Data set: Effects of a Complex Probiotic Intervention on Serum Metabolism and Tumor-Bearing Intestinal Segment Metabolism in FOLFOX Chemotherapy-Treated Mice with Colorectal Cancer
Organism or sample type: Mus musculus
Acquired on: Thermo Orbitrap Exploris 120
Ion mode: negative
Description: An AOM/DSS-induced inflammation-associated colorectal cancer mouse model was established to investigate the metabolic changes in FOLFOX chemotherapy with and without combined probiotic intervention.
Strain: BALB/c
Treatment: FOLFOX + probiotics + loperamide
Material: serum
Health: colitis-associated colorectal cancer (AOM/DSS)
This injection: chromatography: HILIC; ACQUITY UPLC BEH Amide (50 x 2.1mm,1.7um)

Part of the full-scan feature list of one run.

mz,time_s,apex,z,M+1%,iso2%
799.507,98,2.0e5,-,-,-
1173.267,98,1.8e5,-,-,-
903.260,98,1.7e5,-,-,-
928.760,98,1.6e5,-,-,-
798.512,98,1.2e5,-,-,-
730.999,99,2.5e5,-,-,-
309.206,99,1.7e5,-,-,-
1013.757,99,1.6e5,-,-,-
1009.266,99,1.5e5,-,-,-
837.750,99,1.5e5,-,-,-
725.537,99,1.1e5,-,-,-
804.666,99,9.9e4,-,-,-
1016.011,100,5.8e5,-,-,-
838.503,100,4.1e5,-,-,-
891.505,100,3.0e5,-,-,-
315.208,100,2.4e5,-,-,-
1105.515,100,2.2e5,-,-,-
1076.517,100,2.0e5,-,-,-
81.947,100,9.1e5,-,-,-
1052.012,100,8.1e5,-,-,-
947.004,100,4.4e5,-,-,-
72.943,100,4.1e5,-,-,-
222.026,100,3.2e5,-,-,-
1079.511,100,2.8e5,-,-,-
1172.268,100,2.2e5,-,-,-
220.064,101,1.9e6,-,-,-
579.388,101,1.8e6,-,-,-
172.097,101,1.7e6,-,-,-
221.029,101,1.5e6,-,-,-
117.055,101,1.0e6,-,-,-
82.060,101,9.5e5,-,-,-
85.062,101,4.2e5,-,-,-
273.169,101,4.0e5,-,-,-
149.045,101,3.5e5,-,-,-
116.035,101,3.4e5,-,-,-
145.050,101,2.1e5,-,-,-
777.565,102,1.9e6,1,32,-
258.991,102,1.3e6,-,-,-
795.593,102,1.2e6,1,33,-
84.839,102,1.1e6,-,-,-
